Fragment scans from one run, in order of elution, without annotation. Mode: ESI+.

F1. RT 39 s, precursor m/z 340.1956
132.100 Th / 100
113.033 Th / 33
86.096 Th / 23
98.972 Th / 17
174.039 Th / 17
133.104 Th / 11
168.989 Th / 11
176.085 Th / 10
276.072 Th / 10
292.224 Th / 9
298.962 Th / 9
85.024 Th / 9
271.013 Th / 9
86.079 Th / 8
144.028 Th / 8
199.968 Th / 8
205.037 Th / 8
256.992 Th / 8
195.025 Th / 8
133.050 Th / 8
158.999 Th / 8
216.970 Th / 8

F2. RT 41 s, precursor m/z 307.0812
130.048 Th / 100
307.078 Th / 97
231.043 Th / 32
84.043 Th / 27
179.047 Th / 20
148.059 Th / 15
131.048 Th / 13
291.069 Th / 13
289.049 Th / 12
207.026 Th / 11
177.033 Th / 11
134.054 Th / 11
220.046 Th / 11
276.069 Th / 11
211.015 Th / 10
216.223 Th / 10
98.979 Th / 10
76.038 Th / 9
113.031 Th / 9
152.061 Th / 9
163.028 Th / 8
177.009 Th / 8

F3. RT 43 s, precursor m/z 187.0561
187.058 Th / 100
98.975 Th / 70
116.985 Th / 41
143.994 Th / 20
140.001 Th / 16
113.963 Th / 12
144.979 Th / 12
158.010 Th / 11
130.960 Th / 11
162.988 Th / 11
147.111 Th / 9
160.010 Th / 9
176.018 Th / 9
164.044 Th / 9
84.958 Th / 9
175.999 Th / 8
140.964 Th / 8
131.974 Th / 8
174.981 Th / 6
164.998 Th / 5
97.965 Th / 5

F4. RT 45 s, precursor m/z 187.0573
98.974 Th / 100
187.057 Th / 54
139.999 Th / 20
84.959 Th / 20
162.989 Th / 14
142.998 Th / 13
140.069 Th / 9
178.107 Th / 9
144.976 Th / 8
158.976 Th / 8
116.982 Th / 7
158.081 Th / 7
143.997 Th / 6
158.015 Th / 6
125.981 Th / 6
86.094 Th / 5
143.121 Th / 5
144.961 Th / 5
157.984 Th / 5
128.960 Th / 5
159.970 Th / 4
175.984 Th / 4

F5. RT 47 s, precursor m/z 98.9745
98.974 Th / 100
85.985 Th / 3

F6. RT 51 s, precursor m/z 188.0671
188.069 Th / 100
98.972 Th / 36
143.001 Th / 24
143.117 Th / 22
164.058 Th / 17
128.984 Th / 15
142.032 Th / 12
75.916 Th / 12
86.097 Th / 11
160.024 Th / 11
129.972 Th / 10
146.999 Th / 10
141.960 Th / 9
142.084 Th / 7
115.962 Th / 7
129.100 Th / 7
161.009 Th / 7
140.966 Th / 6
165.011 Th / 6

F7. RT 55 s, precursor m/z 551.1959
152.055 Th / 100
284.098 Th / 37
268.103 Th / 36
136.062 Th / 23
137.061 Th / 8
285.107 Th / 8
135.029 Th / 5
269.105 Th / 4
415.895 Th / 4
484.045 Th / 4
355.068 Th / 3
284.037 Th / 3
197.137 Th / 3
455.018 Th / 3
154.057 Th / 3
205.981 Th / 3
313.018 Th / 3
359.990 Th / 3
460.135 Th / 3
405.966 Th / 2
532.284 Th / 2
152.023 Th / 2

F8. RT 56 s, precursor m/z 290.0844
290.087 Th / 100
159.026 Th / 22
189.018 Th / 19
160.029 Th / 17
173.019 Th / 11
226.877 Th / 10
236.958 Th / 10
166.095 Th / 9
159.072 Th / 9
249.018 Th / 9
154.093 Th / 8
175.106 Th / 8
186.997 Th / 8
136.929 Th / 7
266.896 Th / 6
234.987 Th / 6
189.131 Th / 6
171.063 Th / 5
207.002 Th / 5
280.034 Th / 5
173.980 Th / 4
188.996 Th / 4

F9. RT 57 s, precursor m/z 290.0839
290.083 Th / 100
159.031 Th / 20
207.014 Th / 15
237.049 Th / 7
248.011 Th / 7
184.019 Th / 7
84.955 Th / 6
126.092 Th / 6
130.106 Th / 6
203.065 Th / 6
219.016 Th / 6
154.971 Th / 6
116.984 Th / 6
217.980 Th / 6
118.084 Th / 5
272.120 Th / 5
158.993 Th / 5
189.004 Th / 5
273.049 Th / 5
266.997 Th / 4
142.951 Th / 4
160.029 Th / 4

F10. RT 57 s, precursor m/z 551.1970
152.056 Th / 100
284.098 Th / 72
268.104 Th / 58
136.061 Th / 38
153.062 Th / 17
269.103 Th / 10
285.107 Th / 9
137.056 Th / 4
135.032 Th / 4
320.122 Th / 3
445.194 Th / 3
404.853 Th / 3
283.070 Th / 3
421.172 Th / 3
494.363 Th / 3
314.054 Th / 3
331.083 Th / 3
423.002 Th / 3
135.006 Th / 3
188.058 Th / 3
270.103 Th / 3
306.067 Th / 3

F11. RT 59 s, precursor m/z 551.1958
152.056 Th / 100
284.095 Th / 42
268.102 Th / 36
136.062 Th / 16
153.060 Th / 7
285.105 Th / 5
269.096 Th / 4
294.023 Th / 3
270.110 Th / 3
133.045 Th / 3
307.981 Th / 2
181.014 Th / 2
356.942 Th / 2
226.956 Th / 2
137.055 Th / 2
174.982 Th / 2
286.043 Th / 2
358.025 Th / 2
244.119 Th / 2
268.040 Th / 2
339.076 Th / 2
253.049 Th / 2

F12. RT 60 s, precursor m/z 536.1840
268.103 Th / 100
136.060 Th / 52
137.045 Th / 12
269.109 Th / 10
369.125 Th / 3
270.105 Th / 3
233.065 Th / 2
133.050 Th / 2
138.049 Th / 2
119.033 Th / 2
401.055 Th / 2
138.072 Th / 2
447.019 Th / 2
284.095 Th / 2
312.167 Th / 2
325.240 Th / 2
468.037 Th / 2
192.971 Th / 1
313.010 Th / 1
534.648 Th / 1
375.110 Th / 1
152.056 Th / 1

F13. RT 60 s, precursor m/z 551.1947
152.056 Th / 100
284.097 Th / 57
268.103 Th / 49
136.060 Th / 27
137.063 Th / 6
269.103 Th / 3
285.106 Th / 3
135.029 Th / 3
151.923 Th / 2
548.134 Th / 2
286.097 Th / 2
120.031 Th / 2
134.929 Th / 2
333.038 Th / 2
289.983 Th / 2
192.878 Th / 2
282.068 Th / 2
512.841 Th / 2
528.462 Th / 2
110.031 Th / 2
481.158 Th / 2
236.031 Th / 1

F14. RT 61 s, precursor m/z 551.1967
152.056 Th / 100
268.105 Th / 58
284.098 Th / 57
136.062 Th / 34
269.105 Th / 8
135.028 Th / 4
356.983 Th / 3
151.995 Th / 3
285.097 Th / 3
153.056 Th / 3
408.903 Th / 2
192.016 Th / 2
169.099 Th / 2
346.176 Th / 2
290.078 Th / 2
329.995 Th / 2
362.072 Th / 2
320.882 Th / 2
458.489 Th / 2
283.034 Th / 2
120.079 Th / 2
190.236 Th / 2

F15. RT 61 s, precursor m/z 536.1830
268.104 Th / 100
136.060 Th / 59
137.045 Th / 22
269.105 Th / 13
137.065 Th / 6
152.057 Th / 3
270.108 Th / 2
105.024 Th / 2
164.964 Th / 2
402.100 Th / 2
138.019 Th / 2
177.094 Th / 2
268.054 Th / 2
137.025 Th / 2
321.981 Th / 2
413.967 Th / 2
305.990 Th / 2
471.032 Th / 2
189.916 Th / 1
369.103 Th / 1
448.975 Th / 1
294.361 Th / 1

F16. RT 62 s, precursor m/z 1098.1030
160.074 Th / 100
177.100 Th / 80
161.079 Th / 13
178.098 Th / 5
922.044 Th / 5
922.011 Th / 3
1055.968 Th / 3
143.070 Th / 3
284.096 Th / 2
567.191 Th / 2
1054.966 Th / 2
166.120 Th / 2
534.651 Th / 2
178.875 Th / 2
397.038 Th / 2
159.841 Th / 2
827.303 Th / 2
176.091 Th / 1
270.105 Th / 1
705.092 Th / 1
826.995 Th / 1
133.054 Th / 1

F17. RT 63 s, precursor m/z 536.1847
268.103 Th / 100
136.060 Th / 51
269.100 Th / 16
137.045 Th / 12
270.101 Th / 3
119.036 Th / 2
270.141 Th / 2
134.998 Th / 2
159.030 Th / 1
271.110 Th / 1
533.220 Th / 1
268.056 Th / 1
203.033 Th / 1
450.029 Th / 1
292.091 Th / 1
487.109 Th / 1
408.854 Th / 1
291.078 Th / 1
351.115 Th / 1
137.020 Th / 1
302.944 Th / 1
127.876 Th / 1

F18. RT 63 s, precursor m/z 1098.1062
177.101 Th / 100
160.074 Th / 62
178.105 Th / 17
161.079 Th / 9
567.188 Th / 5
177.055 Th / 4
922.008 Th / 4
980.042 Th / 4
291.065 Th / 3
625.594 Th / 2
160.035 Th / 2
430.118 Th / 2
889.225 Th / 2
117.044 Th / 2
174.964 Th / 2
346.045 Th / 2
1053.951 Th / 2
158.935 Th / 2
562.643 Th / 2
1055.951 Th / 2
528.027 Th / 2
665.561 Th / 2

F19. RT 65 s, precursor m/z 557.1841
290.084 Th / 100
291.069 Th / 57
159.027 Th / 28
268.105 Th / 25
292.075 Th / 15
152.056 Th / 8
306.083 Th / 7
408.055 Th / 6
284.106 Th / 6
248.989 Th / 6
269.105 Th / 6
271.099 Th / 6
510.609 Th / 5
290.138 Th / 4
194.017 Th / 4
211.059 Th / 4
285.099 Th / 4
160.034 Th / 4
192.023 Th / 4
210.985 Th / 4
192.977 Th / 4
286.098 Th / 4

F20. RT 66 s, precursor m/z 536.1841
268.103 Th / 100
136.061 Th / 47
137.045 Th / 14
269.105 Th / 12
119.034 Th / 2
270.097 Th / 1
138.047 Th / 1

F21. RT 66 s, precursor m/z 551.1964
152.055 Th / 100
284.099 Th / 57
268.104 Th / 50
136.061 Th / 27
153.057 Th / 6
269.104 Th / 5
285.099 Th / 4
135.030 Th / 3
268.035 Th / 1
137.063 Th / 1

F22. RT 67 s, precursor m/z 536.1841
268.103 Th / 100
136.061 Th / 58
137.044 Th / 21
269.104 Th / 13
268.050 Th / 2
138.046 Th / 1
270.112 Th / 1
272.107 Th / 1

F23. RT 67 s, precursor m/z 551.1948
152.056 Th / 100
268.102 Th / 48
284.097 Th / 46
136.060 Th / 21
269.103 Th / 5
135.031 Th / 4
285.096 Th / 4
153.054 Th / 3

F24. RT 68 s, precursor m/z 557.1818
290.085 Th / 100
291.071 Th / 77
159.028 Th / 20
268.099 Th / 11
153.060 Th / 8
136.059 Th / 8
292.072 Th / 6
152.055 Th / 6
286.101 Th / 6
285.095 Th / 5
271.069 Th / 4
160.005 Th / 4
496.987 Th / 4
365.990 Th / 3
349.128 Th / 3
249.868 Th / 3
515.145 Th / 3
222.007 Th / 3
119.033 Th / 2
177.031 Th / 2
269.108 Th / 2
290.940 Th / 2

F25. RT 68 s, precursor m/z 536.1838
268.103 Th / 100
136.061 Th / 39
137.045 Th / 17
269.103 Th / 14
270.102 Th / 2
119.036 Th / 1

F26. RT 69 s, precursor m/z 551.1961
152.056 Th / 100
284.098 Th / 48
268.104 Th / 46
136.061 Th / 27
269.109 Th / 7
153.059 Th / 5
285.099 Th / 5
135.029 Th / 4
137.063 Th / 2
133.046 Th / 1

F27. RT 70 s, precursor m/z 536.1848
268.103 Th / 100
136.061 Th / 75
137.044 Th / 17
269.102 Th / 13
137.061 Th / 5
270.106 Th / 3
119.035 Th / 2

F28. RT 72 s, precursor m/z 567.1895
152.056 Th / 100
284.099 Th / 32
153.059 Th / 17
285.104 Th / 9
268.113 Th / 8
304.058 Th / 7
324.969 Th / 7
166.072 Th / 6
502.849 Th / 5
398.957 Th / 5
444.904 Th / 5
490.587 Th / 5
411.984 Th / 5
284.045 Th / 5
329.109 Th / 4
408.008 Th / 4
445.133 Th / 4
310.005 Th / 4
392.085 Th / 4
522.189 Th / 4
241.049 Th / 3
334.919 Th / 3

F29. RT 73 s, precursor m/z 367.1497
367.146 Th / 100
230.081 Th / 54
247.110 Th / 40
170.057 Th / 36
184.075 Th / 28
188.073 Th / 28
152.055 Th / 24
189.072 Th / 22
142.069 Th / 21
208.011 Th / 18
349.133 Th / 17
265.043 Th / 17
256.946 Th / 16
350.112 Th / 16
182.060 Th / 16
186.091 Th / 15
322.997 Th / 15
160.074 Th / 15
266.088 Th / 15
216.995 Th / 14
215.095 Th / 13
132.076 Th / 13

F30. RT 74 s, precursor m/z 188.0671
188.066 Th / 100
98.973 Th / 11
128.992 Th / 10
100.987 Th / 7
116.986 Th / 7
98.951 Th / 6
164.107 Th / 6
161.011 Th / 6
183.015 Th / 6
90.947 Th / 6
146.996 Th / 5
169.123 Th / 5
182.921 Th / 2

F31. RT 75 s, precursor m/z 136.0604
136.060 Th / 100
125.024 Th / 11
118.921 Th / 5

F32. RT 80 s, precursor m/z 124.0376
124.038 Th / 100
80.048 Th / 12
106.001 Th / 6
83.010 Th / 5
78.034 Th / 3

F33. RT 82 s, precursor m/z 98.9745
98.974 Th / 100
98.061 Th / 2

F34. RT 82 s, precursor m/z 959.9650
959.975 Th / 100
957.979 Th / 20
584.405 Th / 16
590.779 Th / 15
407.443 Th / 13
524.069 Th / 12
694.990 Th / 12
555.018 Th / 11
651.828 Th / 11
844.069 Th / 11
410.971 Th / 10
774.470 Th / 9
600.185 Th / 9
802.485 Th / 9
450.009 Th / 9
519.389 Th / 9
563.918 Th / 9
862.968 Th / 9
199.167 Th / 8
553.909 Th / 8
616.892 Th / 8
663.862 Th / 8

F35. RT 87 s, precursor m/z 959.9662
959.962 Th / 100
957.991 Th / 28
524.489 Th / 12
765.990 Th / 11
569.837 Th / 10
659.159 Th / 10
498.492 Th / 9
455.507 Th / 9
801.325 Th / 9
156.015 Th / 9
278.004 Th / 9
489.925 Th / 9
724.467 Th / 9
619.023 Th / 8
768.087 Th / 8
825.959 Th / 8
571.033 Th / 7
896.130 Th / 7
597.093 Th / 7
724.325 Th / 7
670.876 Th / 6
766.960 Th / 6

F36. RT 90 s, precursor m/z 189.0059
98.976 Th / 100
189.005 Th / 38
116.985 Th / 25
146.998 Th / 24
144.046 Th / 14
132.101 Th / 13
100.988 Th / 13
148.978 Th / 13
160.978 Th / 11
171.071 Th / 11
143.116 Th / 11
144.090 Th / 11
102.969 Th / 11
128.982 Th / 11
149.007 Th / 10
180.996 Th / 10
171.967 Th / 10
143.002 Th / 9
86.973 Th / 9
159.966 Th / 7
167.034 Th / 7
164.992 Th / 7

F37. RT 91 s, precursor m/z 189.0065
98.975 Th / 100
189.007 Th / 75
161.017 Th / 44
171.001 Th / 36
146.966 Th / 30
179.021 Th / 30
116.979 Th / 26
86.096 Th / 24
100.972 Th / 23
125.066 Th / 23
160.005 Th / 23
162.015 Th / 22
132.102 Th / 20
164.980 Th / 19
172.032 Th / 18
118.074 Th / 16
125.095 Th / 16
165.997 Th / 16
100.988 Th / 13
119.975 Th / 13

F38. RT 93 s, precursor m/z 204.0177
98.975 Th / 100
158.969 Th / 37
158.997 Th / 37
177.008 Th / 30
176.983 Th / 26
132.958 Th / 20
144.981 Th / 16
134.999 Th / 14
158.009 Th / 13
157.041 Th / 13
85.028 Th / 12
161.019 Th / 11
166.965 Th / 11
102.965 Th / 11
179.980 Th / 11
162.966 Th / 10
121.969 Th / 10
158.029 Th / 10
174.932 Th / 10
110.954 Th / 9
138.058 Th / 9
186.075 Th / 9

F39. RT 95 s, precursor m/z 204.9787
98.974 Th / 100
176.989 Th / 56
158.974 Th / 50
158.998 Th / 49
134.995 Th / 28
162.992 Th / 25
139.999 Th / 17
132.012 Th / 16
144.980 Th / 16
158.010 Th / 16
204.979 Th / 15
194.997 Th / 15
121.963 Th / 14
102.014 Th / 13
131.968 Th / 12
178.044 Th / 11
159.998 Th / 10
182.020 Th / 10
130.998 Th / 10
164.969 Th / 10
187.118 Th / 10
87.043 Th / 9

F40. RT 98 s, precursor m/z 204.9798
98.975 Th / 100
158.995 Th / 72
177.003 Th / 60
176.983 Th / 51
195.015 Th / 50
144.981 Th / 34
116.983 Th / 28
158.973 Th / 21
204.976 Th / 18
84.958 Th / 17
158.008 Th / 17
162.988 Th / 17
128.983 Th / 15
142.951 Th / 15
142.035 Th / 14
102.964 Th / 13
139.057 Th / 13
134.998 Th / 12
160.954 Th / 12
175.985 Th / 12
163.984 Th / 11
187.071 Th / 11

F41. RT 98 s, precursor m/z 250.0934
136.061 Th / 100
250.096 Th / 93
189.006 Th / 43
144.064 Th / 30
204.085 Th / 23
191.001 Th / 17
108.048 Th / 14
166.937 Th / 14
143.004 Th / 14
207.017 Th / 12
98.973 Th / 11
180.999 Th / 11
177.014 Th / 9
146.999 Th / 9
173.983 Th / 9
186.076 Th / 9
225.020 Th / 9
97.030 Th / 8
195.032 Th / 8
179.022 Th / 7
126.043 Th / 7
168.071 Th / 7

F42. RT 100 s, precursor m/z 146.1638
98.974 Th / 100
146.163 Th / 94
116.985 Th / 23
100.111 Th / 14
129.139 Th / 14
102.969 Th / 14
104.966 Th / 10
134.993 Th / 9
75.092 Th / 8
100.096 Th / 8
138.960 Th / 5

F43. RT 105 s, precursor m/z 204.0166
98.973 Th / 100
177.005 Th / 94
158.972 Th / 86
144.980 Th / 73
158.991 Th / 50
116.988 Th / 44
195.021 Th / 40
140.002 Th / 33
142.951 Th / 31
158.005 Th / 29
135.001 Th / 26
181.002 Th / 26
102.967 Th / 24
186.074 Th / 24
155.027 Th / 22
174.990 Th / 21
162.991 Th / 20
100.978 Th / 19
131.958 Th / 18
161.034 Th / 18
175.996 Th / 17
168.116 Th / 16

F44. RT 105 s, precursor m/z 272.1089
272.109 Th / 100
228.947 Th / 23
234.141 Th / 14
102.036 Th / 12
233.007 Th / 12
233.095 Th / 12
230.975 Th / 10
248.971 Th / 10
152.983 Th / 9
116.958 Th / 9
127.107 Th / 9
174.993 Th / 8
186.936 Th / 8
210.936 Th / 8
229.070 Th / 8
215.083 Th / 8
183.935 Th / 7
215.139 Th / 7
229.014 Th / 7
231.078 Th / 7
234.988 Th / 7
210.992 Th / 7

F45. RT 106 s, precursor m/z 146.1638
98.975 Th / 100
146.164 Th / 47
84.959 Th / 32
116.985 Th / 23
103.012 Th / 13
99.978 Th / 12
118.059 Th / 11
100.988 Th / 11
144.084 Th / 11
100.111 Th / 10
103.050 Th / 10
127.955 Th / 9
134.958 Th / 7
127.072 Th / 6
112.107 Th / 6
134.996 Th / 4

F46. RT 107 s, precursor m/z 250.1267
136.059 Th / 100
189.004 Th / 35
126.054 Th / 28
204.086 Th / 28
163.023 Th / 23
208.016 Th / 20
179.001 Th / 19
98.974 Th / 19
192.015 Th / 18
207.020 Th / 18
144.057 Th / 17
177.009 Th / 16
137.052 Th / 15
146.995 Th / 15
153.195 Th / 15
225.023 Th / 14
162.023 Th / 14
178.933 Th / 14
186.077 Th / 14
128.993 Th / 11
186.984 Th / 11
209.047 Th / 11

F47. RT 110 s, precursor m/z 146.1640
98.975 Th / 100
146.164 Th / 37
116.988 Th / 34
84.959 Th / 11
129.143 Th / 10
134.998 Th / 10
118.990 Th / 10
141.016 Th / 10
130.138 Th / 8
136.949 Th / 6

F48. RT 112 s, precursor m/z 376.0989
136.061 Th / 100
376.101 Th / 61
197.134 Th / 12
258.006 Th / 10
97.027 Th / 9
231.111 Th / 9
374.063 Th / 8
322.846 Th / 8
294.007 Th / 8
98.974 Th / 7
153.982 Th / 7
249.047 Th / 7
119.030 Th / 6
315.944 Th / 6
198.075 Th / 6
225.027 Th / 5
337.208 Th / 5
306.886 Th / 5
361.316 Th / 5
153.075 Th / 5
190.077 Th / 5
290.864 Th / 5

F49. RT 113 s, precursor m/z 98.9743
98.975 Th / 100
99.045 Th / 2
99.132 Th / 1

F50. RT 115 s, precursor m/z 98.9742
98.974 Th / 100
98.058 Th / 3
99.123 Th / 2

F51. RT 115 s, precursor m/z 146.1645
98.974 Th / 100
146.163 Th / 69
84.958 Th / 11
101.001 Th / 8
129.132 Th / 6
111.048 Th / 6
112.107 Th / 6
115.045 Th / 6
118.966 Th / 6
100.978 Th / 5
128.069 Th / 5
116.983 Th / 5
127.951 Th / 3

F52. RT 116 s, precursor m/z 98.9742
98.975 Th / 100
80.972 Th / 2

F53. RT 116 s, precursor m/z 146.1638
98.975 Th / 100
146.164 Th / 58
84.961 Th / 29
134.996 Th / 14
117.990 Th / 9
75.092 Th / 8
116.931 Th / 8
86.963 Th / 7
116.966 Th / 7
128.982 Th / 7
129.135 Th / 6
101.983 Th / 6
84.075 Th / 5
116.984 Th / 5
104.972 Th / 5

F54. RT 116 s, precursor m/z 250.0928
250.091 Th / 100
136.062 Th / 73
207.017 Th / 53
189.008 Th / 24
143.001 Th / 20
128.984 Th / 11
209.033 Th / 11
231.070 Th / 11
116.982 Th / 10
118.998 Th / 10
208.980 Th / 10
193.121 Th / 10
113.994 Th / 9
153.975 Th / 9
172.988 Th / 9
189.036 Th / 9
146.973 Th / 9
180.011 Th / 8
190.010 Th / 8
177.025 Th / 8
137.066 Th / 8
195.019 Th / 8

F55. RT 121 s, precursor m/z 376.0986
136.061 Th / 100
244.046 Th / 19
292.909 Th / 11
335.034 Th / 10
313.013 Th / 7
255.065 Th / 7
147.074 Th / 7
174.874 Th / 7
297.962 Th / 7
319.193 Th / 7
260.955 Th / 6
276.067 Th / 6
85.083 Th / 6
119.034 Th / 6
140.984 Th / 6
263.019 Th / 6
352.043 Th / 6
145.035 Th / 5
245.048 Th / 5
199.105 Th / 5
236.920 Th / 5
284.878 Th / 5

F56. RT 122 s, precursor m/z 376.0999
136.059 Th / 100
376.099 Th / 33
97.027 Th / 12
337.204 Th / 7
254.087 Th / 6
256.024 Th / 6
195.974 Th / 6
245.110 Th / 6
281.926 Th / 6
244.044 Th / 6
137.063 Th / 5
373.211 Th / 5
336.052 Th / 5
160.969 Th / 5
215.011 Th / 5
247.759 Th / 5
316.881 Th / 5
163.077 Th / 4
185.066 Th / 4
164.919 Th / 4
214.144 Th / 4
246.151 Th / 4

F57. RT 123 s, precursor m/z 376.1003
136.062 Th / 100
376.101 Th / 54
244.048 Th / 18
137.063 Th / 17
181.985 Th / 12
319.181 Th / 12
249.888 Th / 10
157.139 Th / 10
97.028 Th / 9
320.070 Th / 9
369.000 Th / 9
181.047 Th / 9
268.977 Th / 8
265.880 Th / 7
118.060 Th / 7
172.945 Th / 7
255.231 Th / 7
318.090 Th / 7
337.170 Th / 7
321.032 Th / 6
322.929 Th / 6
245.062 Th / 6

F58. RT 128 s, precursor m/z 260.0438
158.994 Th / 100
195.016 Th / 74
177.009 Th / 38
98.974 Th / 32
140.002 Th / 23
237.028 Th / 21
198.134 Th / 16
217.956 Th / 16
117.070 Th / 16
140.068 Th / 15
159.967 Th / 14
236.955 Th / 13
119.040 Th / 12
178.010 Th / 12
218.041 Th / 12
220.971 Th / 12
165.958 Th / 12
196.023 Th / 11
242.050 Th / 11
138.057 Th / 11
200.973 Th / 10
214.107 Th / 10

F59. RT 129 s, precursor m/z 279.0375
158.995 Th / 100
195.017 Th / 59
98.976 Th / 55
237.025 Th / 44
177.006 Th / 40
189.003 Th / 16
126.991 Th / 16
176.979 Th / 16
257.971 Th / 14
232.041 Th / 14
116.986 Th / 13
200.067 Th / 13
173.009 Th / 12
219.008 Th / 12
219.048 Th / 12
238.026 Th / 12
248.113 Th / 11
252.886 Th / 11
178.008 Th / 10
232.122 Th / 10
241.932 Th / 10
115.056 Th / 9

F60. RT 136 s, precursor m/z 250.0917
250.091 Th / 100
136.061 Th / 98
189.009 Th / 22
137.067 Th / 19
98.972 Th / 12
141.099 Th / 10
177.007 Th / 9
223.020 Th / 8
225.021 Th / 8
80.947 Th / 8
158.974 Th / 7
207.022 Th / 7
142.997 Th / 6
132.958 Th / 6
208.997 Th / 6
209.980 Th / 6
220.932 Th / 5

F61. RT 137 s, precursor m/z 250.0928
136.061 Th / 100
250.094 Th / 80
207.018 Th / 22
189.010 Th / 18
98.974 Th / 12
137.063 Th / 8
221.071 Th / 7
157.074 Th / 7
191.027 Th / 6
127.085 Th / 5
205.013 Th / 5
224.991 Th / 5
172.989 Th / 5
161.009 Th / 5
177.006 Th / 5
207.988 Th / 5
137.046 Th / 5
112.050 Th / 4
191.071 Th / 4
210.926 Th / 4
165.007 Th / 4
207.130 Th / 4

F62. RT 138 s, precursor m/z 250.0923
136.060 Th / 100
250.092 Th / 79
98.975 Th / 20
189.006 Th / 15
207.016 Th / 13
161.019 Th / 8
179.023 Th / 5
208.997 Th / 4
191.058 Th / 4
238.872 Th / 4
98.034 Th / 4
175.117 Th / 4
223.043 Th / 4
219.997 Th / 3
134.992 Th / 3
180.006 Th / 3
113.030 Th / 3
158.938 Th / 3
128.986 Th / 3
179.918 Th / 3
246.880 Th / 2
228.940 Th / 2

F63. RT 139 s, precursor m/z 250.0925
136.061 Th / 100
250.093 Th / 92
207.021 Th / 16
137.067 Th / 15
132.957 Th / 9
98.974 Th / 7
191.026 Th / 6
190.110 Th / 6
206.995 Th / 5
142.940 Th / 5
189.002 Th / 5
203.001 Th / 5
119.003 Th / 5
184.941 Th / 5
189.155 Th / 5
247.009 Th / 4
128.981 Th / 4
210.934 Th / 4
195.013 Th / 4
179.019 Th / 3
227.940 Th / 3
120.079 Th / 3

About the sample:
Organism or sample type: Mus musculus
Acquired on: Bruker impact HD (Q-TOF)
Preparation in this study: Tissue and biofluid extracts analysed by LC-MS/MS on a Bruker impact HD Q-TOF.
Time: embryonic day 17.5
Data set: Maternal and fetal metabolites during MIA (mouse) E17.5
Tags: Microbiome, pregnancy, fetomaternal
Accession: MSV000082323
